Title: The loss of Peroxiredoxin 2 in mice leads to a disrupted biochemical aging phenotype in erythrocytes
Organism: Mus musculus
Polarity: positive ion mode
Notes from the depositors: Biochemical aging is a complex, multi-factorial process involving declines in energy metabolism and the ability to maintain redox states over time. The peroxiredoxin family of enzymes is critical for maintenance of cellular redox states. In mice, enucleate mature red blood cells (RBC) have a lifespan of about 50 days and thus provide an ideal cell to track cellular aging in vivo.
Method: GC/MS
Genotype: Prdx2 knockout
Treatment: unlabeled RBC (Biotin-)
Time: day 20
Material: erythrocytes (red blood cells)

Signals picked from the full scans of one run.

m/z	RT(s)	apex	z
176.3	884	3.6e5	-
311.3	884	3.5e5	-
73.0	884	1.6e7	-
329.4	884	1.1e7	1
75.0	884	8.3e6	-
95.1	884	7.4e6	1
368.4	884	6.6e6	1
57.1	884	6.5e6	1
119.1	884	6.4e6	-
121.1	884	5.8e6	-
55.1	884	5.5e6	-
107.1	884	5.4e6	-
81.1	884	5.1e6	-
353.3	884	5.0e6	1
145.1	884	4.8e6	-
105.1	884	4.7e6	-
69.1	884	4.7e6	-
71.1	884	4.5e6	-
93.1	884	4.1e6	-
109.1	884	3.9e6	-
128.4	884	3.9e6	-
328.4	884	3.9e6	-
147.2	884	3.8e6	-
159.2	884	3.8e6	-
120.1	884	3.6e6	-
133.2	884	3.5e6	-
91.1	884	3.4e6	-
67.1	884	3.1e6	-
143.1	884	3.0e6	-
79.1	884	3.0e6	-
255.2	884	2.8e6	1
247.3	884	2.8e6	1
135.1	884	2.8e6	-
161.2	884	2.8e6	-
213.2	884	2.5e6	-
117.1	884	2.4e6	-
160.2	884	2.4e6	-
83.1	884	2.3e6	1
458.5	884	2.2e6	1
74.1	884	2.0e6	-
123.1	884	1.9e6	-
163.2	884	1.9e6	-
327.3	884	1.8e6	-
106.2	884	1.8e6	-
146.2	884	1.8e6	-
149.2	884	1.8e6	-
144.2	884	1.7e6	-
132.2	884	1.7e6	-
173.2	884	1.7e6	-
275.3	884	1.6e6	1
217.2	884	1.5e6	-
367.3	884	1.4e6	-
94.1	884	1.4e6	-
199.2	884	1.4e6	-
134.2	884	1.4e6	-
443.4	884	1.3e6	1
77.1	884	1.3e6	-
203.3	884	1.3e6	-
108.1	884	1.3e6	-
175.2	884	1.2e6	-
157.1	884	1.2e6	-
111.1	884	1.2e6	-
118.2	884	1.2e6	-
122.2	884	1.2e6	-
201.2	884	1.2e6	-
158.1	884	1.1e6	-
148.2	884	1.1e6	-
215.3	884	1.1e6	-
127.2	884	1.1e6	-
92.1	884	1.1e6	-
116.1	884	1.1e6	-
206.3	884	1.1e6	-
326.4	884	1.1e6	-
189.2	884	1.0e6	-
233.3	884	9.9e5	1
56.1	884	9.8e5	-
155.2	884	9.7e5	-
177.2	884	9.6e5	-
185.2	884	9.5e5	-
137.2	884	9.2e5	-
191.2	884	9.1e5	-
171.2	884	8.9e5	-
193.2	884	8.9e5	-
162.2	884	8.7e5	-
301.4	884	8.5e5	1
246.3	884	8.5e5	-
70.2	884	8.4e5	-
187.2	884	8.2e5	-
214.2	884	8.2e5	-
115.1	884	8.1e5	-
205.2	884	8.0e5	-
85.1	884	8.0e5	-
142.1	884	7.6e5	-
259.3	884	7.2e5	-
82.2	884	7.0e5	-
245.3	884	7.0e5	-
352.3	884	6.9e5	-
110.2	884	6.5e5	-
136.2	884	6.3e5	-
80.1	884	6.2e5	-
274.3	884	6.1e5	-
200.3	884	6.1e5	-
103.1	884	5.9e5	-
172.2	884	5.9e5	-
340.4	884	5.9e5	-
169.2	884	5.9e5	-
197.2	884	5.8e5	-
216.3	884	5.7e5	-
202.3	884	5.6e5	-
229.3	884	5.6e5	1
181.2	884	5.5e5	-
179.2	884	5.3e5	-
228.2	884	5.1e5	-
227.2	884	5.1e5	-
90.2	884	5.1e5	-
141.1	884	4.8e5	-
273.4	884	4.8e5	-
204.3	884	4.7e5	-
186.2	884	4.6e5	-
53.1	884	4.4e5	-
61.1	884	4.3e5	-
196.3	884	4.2e5	-
188.2	884	4.2e5	-
182.2	884	4.2e5	-
457.5	884	4.2e5	-
195.2	884	4.2e5	-
154.3	884	4.2e5	-
366.5	884	4.1e5	-
89.1	884	4.1e5	-
339.3	884	4.0e5	-
283.2	884	3.9e5	-
190.2	884	3.8e5	-
78.0	884	3.8e5	-
313.4	884	3.6e5	-
299.3	884	3.5e5	-
183.2	884	3.4e5	-
211.1	884	3.4e5	-
170.2	884	3.3e5	-
231.3	884	3.3e5	-
241.3	884	3.2e5	-
184.2	884	3.2e5	-
254.2	884	3.1e5	-
66.1	884	3.1e5	-
129.1	884	2.1e7	1
68.2	884	7.4e5	-
174.2	884	7.1e5	-
101.1	884	5.5e5	-
156.1	884	5.0e5	-
78.2	884	4.7e5	-
104.0	884	4.6e5	-
54.1	884	3.7e5	-
198.2	884	3.1e5	-
206.5	897	5.2e5	-
72.4	904	3.1e5	-
206.2	906	3.7e5	-
206.4	924	4.6e5	-
206.4	931	4.2e5	-
206.2	947	4.8e5	-
206.3	958	4.5e5	-
206.3	972	3.5e5	-
280.6	976	3.5e5	-
206.2	976	3.5e5	-
72.4	980	3.8e5	-
311.3	984	5.7e5	1
206.4	985	6.9e5	-
206.4	990	4.8e5	-
72.3	991	3.3e5	-
205.9	995	3.5e5	-
206.3	997	4.3e5	-
280.6	1003	3.9e5	-
72.4	1012	3.6e5	-
206.2	1019	5.1e5	-
72.3	1043	3.3e5	-
206.2	1046	4.8e5	-
206.2	1049	4.5e5	-
206.1	1062	4.0e5	-
72.6	1069	5.1e5	-
206.6	1075	9.8e5	-
280.6	1078	3.6e5	-
72.4	1081	3.2e5	-
